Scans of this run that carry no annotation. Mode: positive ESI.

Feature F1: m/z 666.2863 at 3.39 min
127.0857:8 155.0806:7 173.0906:6 183.1483:7 316.0485:23 319.1356:9 347.1302:7 466.2027:43 494.1971:6 494.2780:7 512.2071:13 574.1459:22 609.2589:11 666.2794:100

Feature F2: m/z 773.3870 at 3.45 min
127.0866:3 143.1180:5 155.0815:5 166.0533:4 199.1079:6 240.1346:8 258.1451:3 263.1061:33 320.1278:14 339.2026:2 353.1820:5 417.1806:100 516.2482:2 773.3832:4

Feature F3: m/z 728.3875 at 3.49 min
127.0887:13 155.0842:15 169.1366:11 171.0796:7 205.1011:100 233.0968:82 269.1189:8 272.1663:14 329.1890:12 346.1833:44 359.1998:20 403.2065:42 599.3318:10 674.3647:39

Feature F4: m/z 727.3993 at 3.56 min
86.0982:15 110.0737:4 116.0731:17 155.0850:13 173.0962:23 270.1158:9 270.1519:100 327.1750:4 341.1907:12 359.2014:6 371.2020:4 430.2779:4 440.2625:8 458.2729:12

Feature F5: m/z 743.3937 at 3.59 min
86.0612:42 129.1044:36 171.0796:31 314.1960:20 318.1358:100 319.1386:95 320.1408:65 327.2088:18 398.2850:29 399.2872:31 400.2907:24 426.2780:25 427.2827:36 428.2860:36

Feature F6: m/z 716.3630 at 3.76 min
108.0461:6 127.0886:5 171.0794:5 205.0769:5 205.1010:100 223.1119:7 233.0966:31 403.1697:22 433.2173:4 472.2287:8 522.2450:23 530.2717:4 550.2409:36 665.3068:20

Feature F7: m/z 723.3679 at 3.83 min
86.0619:5 86.0982:3 169.1375:10 189.0915:26 266.1204:10 337.1453:4 337.1956:56 365.1915:29 394.2194:14 422.1155:3 422.1443:6 422.2150:100 507.3057:6 535.3011:17

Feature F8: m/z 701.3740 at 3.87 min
86.0613:5 127.0886:7 155.0841:8 171.0794:10 183.1525:7 221.1326:16 229.1591:70 249.1282:9 286.1820:11 353.2252:6 399.1681:5 399.2322:100 419.2017:4 647.3529:7

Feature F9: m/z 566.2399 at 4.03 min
226.0038:33 253.9989:5 264.0561:15 282.0668:44 283.0745:100 296.0826:21 300.0773:14 301.0850:47 308.0826:7 318.0877:22 326.0933:5 344.1033:31 356.1039:6 476.2084:19

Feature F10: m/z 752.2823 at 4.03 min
171.0766:6 255.1132:4 284.1613:4 325.9516:6 390.1120:6 407.1365:5 414.0518:9 416.2223:4 424.0362:4 426.0515:22 433.1177:6 454.0461:23 524.1348:13 542.1455:100

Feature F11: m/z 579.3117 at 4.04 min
195.0746:2 308.1596:4 323.1703:3 325.1494:3 351.1646:2 369.1761:9 422.2037:14 448.2187:4 465.2448:2 466.2292:85 535.2869:4 579.3142:100

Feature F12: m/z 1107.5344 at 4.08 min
143.0815:4 171.0765:20 188.1031:7 220.0970:15 256.1657:4 284.1609:20 353.2181:15 375.1669:3 401.1347:12 415.2191:26 460.2550:13 488.2495:30 489.2335:100 619.3080:7

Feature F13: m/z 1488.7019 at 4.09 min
220.0966:15 353.2177:14 375.1335:5 396.2251:5 401.1349:12 460.2221:11 485.2711:7 488.2170:8 489.2335:98 513.2655:6 936.4746:6 972.4784:10 982.4609:18 1000.4722:100

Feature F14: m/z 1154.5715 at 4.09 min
217.2023:2 220.0968:15 337.1867:8 353.2178:15 365.1817:4 394.2089:2 401.1347:12 422.2036:18 489.2332:100 535.2861:11 666.3753:4

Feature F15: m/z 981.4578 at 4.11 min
217.2028:3 220.0972:18 221.1008:2 353.2183:17 401.1351:12 489.2340:100 490.2382:10 491.2409:10 492.2444:6 493.2484:2

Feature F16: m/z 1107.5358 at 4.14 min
143.0816:3 171.0766:19 188.1033:7 220.0972:17 256.1660:4 284.1613:21 353.2187:16 375.1673:3 401.1355:13 415.2200:27 460.2560:13 488.2505:31 489.2343:100 619.3093:7

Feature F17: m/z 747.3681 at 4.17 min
86.0613:30 86.0977:23 120.0827:40 143.0840:24 171.0795:100 188.1068:31 256.1705:17 260.1293:51 284.1665:74 415.2277:67 460.2651:17 488.2600:19 588.3273:25 616.3219:46

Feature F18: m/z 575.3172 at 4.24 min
84.0803:3 86.0960:3 120.0804:2 127.0861:4 155.0809:2 183.1491:2 262.1523:4 308.1584:4 319.1740:3 347.1689:2 365.1795:17 461.2486:3 462.2321:100 575.3165:75

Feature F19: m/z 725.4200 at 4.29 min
86.0976:23 127.0886:42 155.0839:39 169.1365:27 171.0793:31 215.1429:51 229.1590:100 254.1546:23 286.1820:36 369.2206:92 383.2368:25 399.2322:73 539.3291:30 725.4302:36

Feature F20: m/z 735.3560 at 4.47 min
86.0613:5 127.0887:6 143.0840:3 155.0841:7 171.0795:10 221.1327:16 249.1283:8 263.1096:4 263.1441:73 320.1671:12 419.2018:4 433.1438:4 433.2174:100 681.3381:6

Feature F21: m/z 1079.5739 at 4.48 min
229.1549:21 308.1977:12 368.2297:10 399.2251:21 409.2458:8 620.3409:9 635.3520:8 638.3513:17 653.3630:12 663.3455:9 681.3558:14 852.4824:61 865.4773:17 1079.5796:100

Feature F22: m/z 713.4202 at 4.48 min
86.0612:23 86.0976:21 129.1042:19 171.0793:24 197.1682:17 225.1639:15 229.1589:51 286.1818:19 288.1610:100 299.2137:14 313.1929:22 327.2090:23 398.2844:38 426.2794:41

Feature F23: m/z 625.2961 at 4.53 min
86.0969:11 127.0875:14 183.1508:28 184.1541:13 229.1568:23 286.1789:11 311.2106:10 381.1790:17 397.2321:12 399.1690:13 466.2473:15 478.2320:100 512.2532:15 625.3021:96

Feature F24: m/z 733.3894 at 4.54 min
86.0613:19 143.0839:11 171.0794:51 188.1065:18 242.1181:100 299.1411:12 313.1932:45 341.1887:39 398.2117:13 418.2174:18 446.2127:25 517.2872:17 529.3083:76 545.2828:32

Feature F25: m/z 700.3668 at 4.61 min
86.0613:11 86.0977:11 116.0724:25 120.0828:11 155.0841:20 171.0795:28 173.0952:33 213.1274:11 256.1703:10 270.1502:100 284.1665:21 318.1515:25 403.2430:26 431.2382:14

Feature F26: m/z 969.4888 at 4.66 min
171.0765:9 229.1550:63 241.1186:5 286.1405:7 286.1770:11 353.2186:8 399.2248:100 458.1885:6 512.3082:5 525.2664:4 543.2776:7 571.2725:13 684.3499:5 969.4868:20

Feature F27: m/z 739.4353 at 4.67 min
86.0977:4 127.0886:7 143.1203:14 155.0841:10 159.1156:4 171.1159:5 229.1591:57 240.1389:20 258.1498:7 286.1821:18 311.2141:3 339.2095:8 383.1767:5 383.2370:100

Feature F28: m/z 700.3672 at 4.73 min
86.0613:27 127.0886:59 155.0840:39 171.0794:100 183.1524:93 213.1274:30 263.1440:54 268.1345:36 320.1669:44 353.2252:88 381.2216:45 410.2483:42 438.2439:61 530.3069:30

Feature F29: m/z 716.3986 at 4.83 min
127.0894:13 155.0852:9 171.0804:6 205.0781:10 205.1021:100 223.1135:8 233.0688:8 233.0979:89 263.1457:20 269.1203:7 320.1689:11 346.1849:43 403.2090:40 665.3467:47

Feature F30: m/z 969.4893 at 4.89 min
127.0864:4 171.0764:8 229.1548:63 241.1185:6 268.1293:4 286.1403:7 286.1768:12 353.2185:6 399.2244:100 401.1679:4 458.1885:4 543.2765:8 571.2712:13 969.4891:14

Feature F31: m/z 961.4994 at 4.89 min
127.0862:7 143.1176:3 155.0812:9 228.0977:6 263.1389:55 320.1607:19 396.1885:5 414.1994:4 417.2140:100 509.2705:3 516.2816:3 527.2820:6 545.2936:6 961.4980:19

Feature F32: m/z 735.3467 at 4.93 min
130.0680:46 156.0843:14 159.0952:66 169.0800:10 170.0641:19 171.0802:13 214.1027:100 219.1395:12 283.1306:14 328.1526:14 345.1801:60 356.1481:21 373.1757:50 430.1996:22

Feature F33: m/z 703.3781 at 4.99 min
86.0977:36 130.0672:25 159.0944:100 171.0792:17 187.1474:21 253.1017:16 272.1663:17 281.1300:17 315.1518:16 398.1906:40 416.2022:26 511.2762:48 529.2875:27 628.3583:17

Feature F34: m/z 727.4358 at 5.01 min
86.0619:21 86.0982:9 129.1052:16 171.0805:20 197.1696:16 225.1655:11 299.2159:12 302.1792:100 313.1956:24 324.2369:9 327.2115:22 398.2873:38 426.2831:46 727.4387:10

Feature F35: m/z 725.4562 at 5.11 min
86.0977:33 211.1115:30 225.1641:30 228.1386:100 270.1866:68 341.2243:29 353.2251:43 369.2574:28 381.2214:47 383.2734:34 398.2484:59 497.3181:76 511.3340:29 610.4050:93

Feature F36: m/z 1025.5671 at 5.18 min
120.0803:15 217.1333:11 245.1285:10 342.1812:18 343.1844:11 455.2656:16 456.2688:16 583.3243:25 584.3270:34 683.3949:8 781.4611:10 782.4636:42 827.4296:27 828.4326:100

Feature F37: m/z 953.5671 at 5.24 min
169.1339:9 195.1132:5 197.1291:8 294.1829:30 379.2731:6 407.2679:21 494.2991:7 591.3891:6 636.4100:8 664.4068:9 735.4417:5 769.4486:100 848.5276:11 953.5548:26

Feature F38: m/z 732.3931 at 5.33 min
86.0613:17 86.0977:27 120.0827:61 132.0676:19 143.0839:20 171.0794:100 188.1066:17 256.1704:17 284.1664:92 341.1888:13 415.2278:90 426.2802:17 573.3516:26 601.3470:50

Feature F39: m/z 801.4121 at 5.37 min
89.0422:1 89.0492:1 120.0805:2 226.1186:3 308.1220:5 341.1821:2 375.2006:2 421.2067:6 545.2703:6 573.2699:2 591.2759:11 687.3431:2 688.3268:54 801.4104:100

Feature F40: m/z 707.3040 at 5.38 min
188.0743:5 205.1013:6 210.0957:9 229.0868:5 247.0976:6 265.1027:3 302.0961:3 302.1142:5 302.1565:100 324.1411:18 342.1522:4 352.1368:20 360.1633:4 388.1592:3

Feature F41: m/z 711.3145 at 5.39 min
84.0807:4 86.0964:3 270.1454:4 271.1487:3 350.1500:8 376.1305:11 394.1403:100 421.2238:3 447.2031:2 459.2033:5 575.2971:70 711.3118:35

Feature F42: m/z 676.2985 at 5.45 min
84.0805:11 86.0961:4 107.0488:6 129.1019:3 151.0499:5 192.0779:6 234.1237:5 244.1082:5 302.1503:6 397.1514:13 415.1613:4 448.2347:74 574.2661:4 584.2505:100

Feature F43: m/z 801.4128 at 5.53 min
89.0422:1 183.1489:1 211.1438:1 308.1223:5 375.2014:2 421.2071:6 436.2558:1 545.2712:6 567.3516:7 573.2721:1 591.2764:10 687.3429:2 688.3277:52 801.4117:100

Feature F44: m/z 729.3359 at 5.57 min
84.0826:6 86.0983:8 127.0895:15 155.0852:11 159.0954:21 205.1020:8 224.1085:6 242.1196:18 302.1148:8 302.1582:100 382.1983:8 400.2095:20 410.1939:18 428.2043:17

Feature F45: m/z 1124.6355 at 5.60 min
120.0807:12 217.1339:12 245.1290:14 342.1818:24 344.1826:7 427.2718:13 455.2668:23 472.2934:11 486.2724:8 583.3255:44 682.3935:10 781.4618:42 926.4995:100 1124.6338:27

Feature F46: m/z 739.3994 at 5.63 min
86.0612:30 86.0977:47 143.0838:28 171.0794:100 188.1062:33 284.1663:47 313.1930:30 341.1885:46 424.2281:39 442.2391:30 470.2336:69 569.3056:26 626.3269:29 711.4172:57

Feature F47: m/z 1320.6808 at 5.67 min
171.0765:13 183.1494:5 270.1461:7 341.1805:5 353.2179:8 438.2351:10 523.3276:15 551.3246:12 770.3727:13 820.4638:6 891.5129:5 1051.5537:7 1302.6689:13 1320.6826:100

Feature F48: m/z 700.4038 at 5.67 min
86.0977:21 120.0826:29 127.0886:100 155.0840:62 183.1524:27 217.1376:32 245.1331:20 250.1596:13 268.1708:16 279.1761:23 302.1561:29 376.2312:56 433.2537:44 473.2851:20

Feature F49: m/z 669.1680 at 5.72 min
405.0562:9 426.9928:9 451.9873:7 452.9726:18 469.9982:12 523.0613:12 541.0721:100 553.0723:47 559.0846:10 571.0833:4 581.0673:20 599.0782:7 624.1453:6 669.1674:48

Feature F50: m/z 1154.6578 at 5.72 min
183.1128:10 254.1499:25 256.1443:17 257.1243:12 258.1086:11 284.1396:42 286.1770:7 383.2085:21 385.2445:11 498.3267:9 511.2661:12 657.3342:100 880.5240:12 1154.6414:18

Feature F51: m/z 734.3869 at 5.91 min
86.0977:15 120.0826:41 127.0886:100 155.0840:53 183.1525:13 217.1376:43 245.1331:26 250.1596:13 302.1561:29 313.1609:23 359.1784:13 410.2162:46 467.2380:38 569.3201:15

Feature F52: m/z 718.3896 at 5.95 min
84.0825:57 86.0614:25 86.0981:93 120.0832:38 129.1047:20 155.0842:18 171.0783:20 231.1183:29 232.1205:18 348.1967:30 534.2825:99 577.5287:22 601.3640:69 647.3702:100

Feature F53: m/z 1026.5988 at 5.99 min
125.0707:7 147.0763:5 183.1128:9 246.1450:10 254.1500:30 256.1444:18 284.1398:50 357.2494:8 383.2085:24 385.2450:13 399.2609:6 498.3284:10 529.2765:100 880.5267:8

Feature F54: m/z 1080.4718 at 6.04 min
357.0680:4 437.0947:3 507.1384:4 508.1393:3 514.1673:5 531.1733:27 532.1786:63 533.1821:4 549.1843:48 550.1893:100 568.2006:10 1027.4362:5 1045.4478:12 1063.4584:23

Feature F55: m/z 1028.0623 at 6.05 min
126.0218:10 227.1431:11 317.2268:17 335.2368:66 336.2399:17 353.2470:39 460.2515:45 461.2534:11 478.2615:85 479.2649:22 496.2722:100 497.2751:28 514.2825:38 515.2852:13

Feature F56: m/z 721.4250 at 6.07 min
136.0780:30 155.0841:69 183.1525:51 268.1710:47 337.2301:68 365.2253:56 394.2540:36 422.2492:100 474.2444:36 507.3388:45 535.3347:75 590.3418:46 703.4269:39 721.4250:52

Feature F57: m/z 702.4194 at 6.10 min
120.0834:77 195.0810:21 212.1082:40 217.1388:19 219.1547:16 245.1347:25 300.1422:20 341.1693:28 342.1536:50 344.2057:18 359.1802:100 441.2251:21 458.2515:60 571.3389:16

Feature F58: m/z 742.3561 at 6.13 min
86.0982:24 127.0894:28 183.1536:77 211.1494:53 231.1761:20 324.2365:22 364.1750:100 390.1552:31 441.3187:64 452.2775:25 478.2571:42 512.2995:20 606.3564:24 625.3868:27

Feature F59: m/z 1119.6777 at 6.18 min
141.1018:7 169.0968:10 169.1331:6 197.1282:5 294.1815:14 325.1875:6 339.2022:4 407.2660:10 410.2763:4 438.2709:7 494.2971:4 682.4131:100 963.5861:11 1119.6675:16

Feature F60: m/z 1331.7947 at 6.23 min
141.1019:6 169.0968:8 183.1124:11 254.1857:6 282.1814:17 294.1813:11 379.2341:6 407.2654:11 450.2713:16 563.3534:9 636.4081:6 664.4012:11 769.4444:100 1050.6173:12

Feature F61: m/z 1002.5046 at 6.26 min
125.0706:15 159.0915:15 256.1444:44 274.1188:19 284.1396:72 301.1662:13 315.1458:12 412.1986:100 511.2655:35 598.2960:14 729.3919:80 766.3657:17 784.3765:23 1002.5046:19

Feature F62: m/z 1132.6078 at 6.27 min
141.1017:7 169.0967:13 169.1333:7 197.1282:6 241.0640:10 282.1812:10 294.1814:9 340.1327:9 407.2656:11 415.2569:6 437.1859:7 508.2224:13 512.3072:100 621.3062:11

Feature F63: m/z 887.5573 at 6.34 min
502.3026:5 548.3076:3 562.3213:2 571.3611:2 615.3860:5 617.3660:3 661.3928:11 675.4090:3 728.4724:5 730.4510:6 756.4642:2 774.4768:26 843.5338:3 887.5604:100

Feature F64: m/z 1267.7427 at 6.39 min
183.1128:10 240.0978:8 254.1501:27 256.1446:20 284.1399:45 370.2089:9 383.2089:22 385.2454:12 498.3282:9 511.2664:14 639.3253:14 770.4189:100 880.5291:12 1267.7316:20

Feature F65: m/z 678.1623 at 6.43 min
84.0806:5 325.9513:13 353.2183:4 390.1111:10 406.1302:5 407.1354:7 414.0509:15 424.0371:6 426.0512:30 433.1181:8 454.0459:36 524.1341:19 542.1456:100 678.1601:16

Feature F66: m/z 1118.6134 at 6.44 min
164.1069:37 197.1282:12 200.1280:11 261.1596:100 289.1548:40 365.2184:13 457.2808:13 462.2664:28 485.2742:35 509.2758:15 556.3116:92 752.4296:17 899.4970:12 1064.5743:65

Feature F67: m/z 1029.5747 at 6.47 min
126.0219:10 227.1426:7 317.2232:4 319.2428:11 335.2365:26 337.2524:27 353.2473:13 460.2516:17 462.2665:100 478.2602:32 480.2766:22 496.2716:16 498.2869:10 514.2825:27

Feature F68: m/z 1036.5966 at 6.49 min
320.2458:16 337.2529:35 338.2563:45 339.2595:24 462.2675:34 463.2708:61 464.2686:100 465.2694:99 466.2709:41 467.2727:18 481.2808:14 482.2797:24 483.2800:25 484.2816:12

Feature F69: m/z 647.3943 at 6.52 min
86.0960:7 126.0215:15 132.1015:6 199.1478:3 208.0635:7 209.1323:7 213.1636:5 227.1428:8 227.1792:3 319.2419:18 337.2523:48 462.2670:100 480.2773:17 498.2871:4

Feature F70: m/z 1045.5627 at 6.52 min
227.1187:31 228.1219:10 229.1556:19 230.1589:5 255.1138:100 256.1169:39 283.1093:43 284.1124:18 337.2538:4 380.1631:19 381.1659:12 462.2695:8 511.2567:5 512.2614:5

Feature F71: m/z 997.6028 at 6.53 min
253.1953:29 255.2109:100 271.2061:14 273.2214:14 283.2426:15 317.2266:13 335.2369:70 337.2527:19 410.2699:74 428.2802:52 446.2905:33 462.2672:59 464.2997:46 482.3109:60

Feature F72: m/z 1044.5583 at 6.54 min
227.1184:27 229.1553:19 255.1133:100 283.1086:48 337.2532:10 380.1617:24 462.2675:25 463.2708:14 464.2689:6 480.2776:5 493.2438:5 511.2551:7 538.2800:10 539.2842:6

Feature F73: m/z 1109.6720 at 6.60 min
125.0706:14 256.1452:48 284.1406:100 356.1934:12 383.2101:41 462.2681:14 483.2879:14 511.2666:27 639.3266:30 752.4106:29 865.4964:30 883.5057:78 978.5793:34 1109.6763:28

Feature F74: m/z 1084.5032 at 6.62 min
500.1574:5 515.1823:17 516.1886:2 518.1684:3 533.1920:51 536.1790:5 551.2024:100 1030.4758:2 1048.4840:3 1066.4951:3

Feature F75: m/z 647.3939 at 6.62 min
86.0960:6 126.0215:13 132.1015:6 199.1480:4 208.0636:7 209.1324:6 213.1637:3 227.1428:7 227.1796:3 319.2419:16 337.2523:45 462.2670:100 480.2773:15 498.2876:4

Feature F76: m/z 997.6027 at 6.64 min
126.0218:6 213.1638:5 307.2424:14 319.2419:9 335.2366:10 337.2523:28 410.2692:13 428.2794:100 446.2898:31 462.2666:85 464.2996:15 480.2766:20 482.3101:19 498.2870:9

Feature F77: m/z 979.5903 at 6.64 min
209.1323:10 227.1432:11 317.2264:13 335.2368:100 337.2530:24 338.2564:15 353.2484:11 410.2699:70 428.2798:29 446.2894:22 462.2691:54 463.2716:47 464.2750:39 480.2789:10

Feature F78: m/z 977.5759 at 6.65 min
126.0215:7 208.0633:4 209.1317:5 213.1640:3 227.1428:5 319.2413:12 337.2517:29 351.2310:5 369.2420:6 425.2756:12 444.2743:8 462.2681:100 480.2758:21 498.2855:9

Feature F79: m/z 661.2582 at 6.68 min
146.0800:3 317.0375:4 489.1628:10 490.1706:26 500.1525:4 503.1779:4 505.1933:15 515.1792:13 518.1675:4 523.2063:4 533.1887:100 551.2000:87 554.1871:18 569.2108:90

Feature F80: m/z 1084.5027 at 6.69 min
501.1606:5 515.1821:15 516.1877:76 533.1915:48 534.1962:75 536.1792:5 537.1807:4 551.2023:85 552.2056:100 570.2230:12 977.4484:5 1031.4785:6 1049.4899:8 1067.4985:7

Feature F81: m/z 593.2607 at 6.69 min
84.0805:52 105.0333:12 137.0235:4 176.1072:43 188.1071:11 193.1337:100 220.0973:13 225.1241:7 337.2286:6 401.1381:5 457.2475:4 516.1882:5 534.1981:5 552.2071:5

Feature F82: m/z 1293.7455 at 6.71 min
169.0968:4 169.1332:4 294.1814:14 324.1550:9 379.2712:5 395.1928:9 407.2658:14 494.2968:7 508.2766:4 551.3188:5 636.4062:7 664.4020:15 769.4443:100 1050.6179:10

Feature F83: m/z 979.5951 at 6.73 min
126.0218:7 209.1325:5 227.1431:6 319.2419:11 335.2366:12 337.2523:30 353.2470:4 410.2693:6 428.2794:9 446.2898:16 462.2664:100 464.2999:7 480.2765:22 498.2871:9

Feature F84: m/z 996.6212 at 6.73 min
126.0214:4 227.1427:5 319.2416:9 335.2364:12 337.2522:29 353.2467:6 410.2698:6 428.2795:10 446.2903:20 462.2668:100 464.3000:24 480.2772:31 498.2877:25 516.2983:11

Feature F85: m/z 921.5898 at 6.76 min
126.0215:6 208.0637:4 209.1320:4 227.1432:6 319.2420:10 335.2369:5 337.2526:29 353.2471:9 388.2860:4 389.1872:4 406.2959:14 462.2675:100 480.2777:24 498.2885:11

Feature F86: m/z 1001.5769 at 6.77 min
148.0040:28 309.1245:9 337.2525:6 395.2586:26 397.1778:29 398.1812:26 413.2690:29 468.1785:49 469.1817:40 484.2510:38 486.2844:95 502.2613:36 520.2712:37 538.2817:100

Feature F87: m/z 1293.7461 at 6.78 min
169.0968:4 169.1333:3 294.1815:11 324.1557:9 379.2716:4 395.1935:10 407.2666:12 494.2972:7 508.2761:5 551.3206:4 636.4077:7 664.4022:12 769.4450:100 1050.6173:7

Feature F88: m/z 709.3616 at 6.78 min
86.0976:16 120.0826:100 171.0794:10 229.0688:6 313.1930:6 341.1887:12 348.1435:6 366.1550:8 376.1403:32 394.1514:28 412.2635:13 440.2586:8 507.2371:16 681.4413:6

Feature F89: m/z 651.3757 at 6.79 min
84.0803:13 129.1018:3 163.1478:2 180.1744:6 220.0965:4 244.1289:3 336.1913:2 379.3435:69 515.3585:100 651.3749:63

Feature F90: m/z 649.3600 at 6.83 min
84.0806:20 104.1067:3 129.1021:3 178.1590:10 184.0735:4 188.0704:3 220.0967:4 229.1548:4 259.1797:3 260.1841:3 336.1914:3 377.3280:73 513.3425:100 649.3594:54

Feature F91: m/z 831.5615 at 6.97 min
159.0916:10 203.1214:8 231.1162:5 272.1760:7 288.1378:10 300.1711:6 351.2314:19 357.1917:4 369.2423:100 373.2272:5 387.2532:23 405.2638:7 587.2995:6 700.3836:4

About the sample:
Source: Burkholderia
MS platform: Orbitrap ID-X
Method: Orbitrap ID-X LC-MS/MS
Medium: 2S4G
Extract: butanol
Title: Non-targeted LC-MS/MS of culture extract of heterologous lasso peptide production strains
